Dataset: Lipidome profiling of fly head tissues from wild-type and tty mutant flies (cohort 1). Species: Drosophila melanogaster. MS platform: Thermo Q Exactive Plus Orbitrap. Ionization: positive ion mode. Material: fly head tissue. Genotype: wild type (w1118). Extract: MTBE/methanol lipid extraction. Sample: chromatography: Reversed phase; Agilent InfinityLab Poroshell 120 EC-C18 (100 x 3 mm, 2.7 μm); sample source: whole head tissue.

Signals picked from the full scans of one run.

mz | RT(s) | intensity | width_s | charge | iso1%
476.192 | 390 | 5.6e5 | 14 | 1 | 26
425.157 | 395 | 7.4e5 | 15 | 1 | 25
477.380 | 397 | 4.1e6 | 13 | 1 | 31
404.207 | 398 | 1.2e7 | 12 | - | -
393.286 | 398 | 6.7e6 | 13 | 1 | 22
463.364 | 398 | 2.7e6 | 13 | 1 | 30
376.259 | 398 | 2.3e6 | 13 | 1 | 22
474.285 | 398 | 2.2e6 | 13 | - | -
425.136 | 398 | 6.5e5 | 12 | 1 | 26
387.180 | 398 | 1.3e7 | 12 | 1 | 24
432.238 | 398 | 3.3e6 | 13 | 1 | 25
409.162 | 398 | 1.6e6 | 12 | 1 | 25
405.210 | 399 | 3.2e6 | 12 | - | -
488.300 | 401 | 9.0e5 | 13 | - | -
475.288 | 402 | 6.4e5 | 14 | - | -
302.160 | 403 | 6.0e5 | 11 | 1 | 17
319.186 | 404 | 9.3e5 | 12 | - | -
315.123 | 443 | 6.8e5 | 61 | - | -
458.181 | 446 | 2.7e6 | 12 | 1 | 27
463.136 | 446 | 7.0e5 | 12 | 1 | 27
392.254 | 454 | 6.8e5 | 13 | - | -
493.375 | 454 | 6.4e5 | 13 | 1 | 31
387.193 | 462 | 4.4e6 | 12 | 1 | 21
409.175 | 462 | 7.8e5 | 12 | 1 | 21
432.251 | 462 | 5.9e5 | 13 | 1 | 24
488.314 | 463 | 5.7e5 | 13 | 1 | 27
404.220 | 463 | 5.9e5 | 13 | - | -
616.177 | 470 | 8.2e5 | 17 | 1 | 37
316.321 | 476 | 9.8e5 | 30 | - | -
313.321 | 480 | 2.1e6 | 13 | - | -
432.885 | 484 | 1.9e6 | 23 | 1 | 10
447.915 | 484 | 7.6e5 | 24 | - | -
452.870 | 484 | 5.7e5 | 23 | - | -
430.888 | 486 | 2.4e6 | 24 | 1 | 10
428.891 | 486 | 1.2e6 | 24 | 1 | 10
449.912 | 486 | 6.2e5 | 23 | - | -
434.882 | 486 | 8.0e5 | 25 | - | -
444.274 | 491 | 8.8e5 | 20 | 1 | 28
343.154 | 491 | 4.7e6 | 21 | 1 | 22
430.259 | 491 | 1.7e6 | 20 | 1 | 29
365.136 | 491 | 1.4e6 | 20 | 1 | 22
372.311 | 492 | 2.8e6 | 13 | - | -
360.180 | 492 | 2.2e6 | 21 | - | -
388.212 | 492 | 8.6e5 | 22 | 1 | 26
752.515 | 492 | 5.7e5 | 12 | - | -
329.316 | 494 | 6.8e5 | 13 | 1 | 21
708.489 | 494 | 6.7e5 | 13 | 1 | 44
373.314 | 494 | 6.0e5 | 13 | 1 | 11
664.463 | 497 | 7.8e5 | 12 | 1 | 35
620.437 | 501 | 8.5e5 | 13 | 1 | 35
308.279 | 503 | 9.9e5 | 21 | - | -
576.410 | 505 | 8.1e5 | 13 | - | -
500.371 | 507 | 1.2e6 | 16 | 1 | 25
532.384 | 507 | 7.1e5 | 13 | 1 | 33
399.250 | 508 | 4.7e6 | 14 | - | -
398.326 | 508 | 3.8e6 | 13 | 1 | 26
486.355 | 508 | 1.0e6 | 15 | 1 | 28
743.418 | 508 | 2.0e6 | 12 | - | -
406.280 | 510 | 4.2e6 | 17 | 1 | 23
400.254 | 510 | 9.0e5 | 13 | 1 | 11
361.222 | 510 | 5.8e7 | 16 | 1 | 20
378.248 | 510 | 2.4e7 | 16 | 1 | 21
448.327 | 510 | 1.0e7 | 17 | - | -
383.204 | 510 | 9.7e6 | 17 | - | -
462.342 | 510 | 6.0e6 | 17 | 1 | 27
399.178 | 510 | 8.1e5 | 17 | - | -
744.422 | 512 | 9.0e5 | 10 | - | -
449.330 | 512 | 2.6e6 | 17 | - | -
384.207 | 512 | 2.0e6 | 17 | - | -
434.311 | 512 | 1.5e6 | 18 | - | -
392.264 | 512 | 5.7e5 | 18 | - | -
522.283 | 513 | 7.0e5 | 16 | - | -
468.308 | 516 | 9.4e5 | 12 | 1 | 24
426.261 | 521 | 1.5e6 | 12 | 1 | 21
424.342 | 526 | 3.7e6 | 13 | 1 | 27
476.277 | 527 | 3.0e6 | 19 | 1 | 25
494.324 | 530 | 5.0e6 | 22 | 1 | 27
452.277 | 534 | 1.2e7 | 14 | 1 | 23
474.259 | 536 | 1.1e6 | 15 | - | -
504.353 | 537 | 5.8e5 | 11 | 1 | 28
403.232 | 538 | 4.3e6 | 12 | 1 | 22
490.337 | 538 | 8.3e5 | 11 | 1 | 26
524.298 | 538 | 5.8e5 | 16 | - | -
400.342 | 542 | 7.2e6 | 13 | 1 | 26
520.340 | 547 | 6.3e6 | 14 | 1 | 29
304.248 | 547 | 2.6e6 | 13 | 1 | 18
542.322 | 547 | 7.1e5 | 11 | 1 | 32
426.358 | 554 | 7.2e6 | 12 | 1 | 28
478.293 | 555 | 2.6e7 | 12 | 1 | 26
500.275 | 555 | 2.4e6 | 14 | 1 | 25
496.340 | 566 | 5.9e6 | 15 | 1 | 27
336.326 | 566 | 1.2e6 | 16 | - | -
518.322 | 569 | 6.6e5 | 15 | 1 | 28
454.293 | 573 | 1.7e7 | 12 | 1 | 24
370.201 | 573 | 3.6e6 | 12 | 1 | 25
375.157 | 573 | 1.0e6 | 12 | 1 | 23
476.275 | 574 | 1.8e6 | 12 | 1 | 23
353.175 | 574 | 9.6e5 | 12 | - | -
529.399 | 577 | 3.7e6 | 13 | 1 | 28
544.337 | 577 | 7.0e5 | 13 | 1 | 27
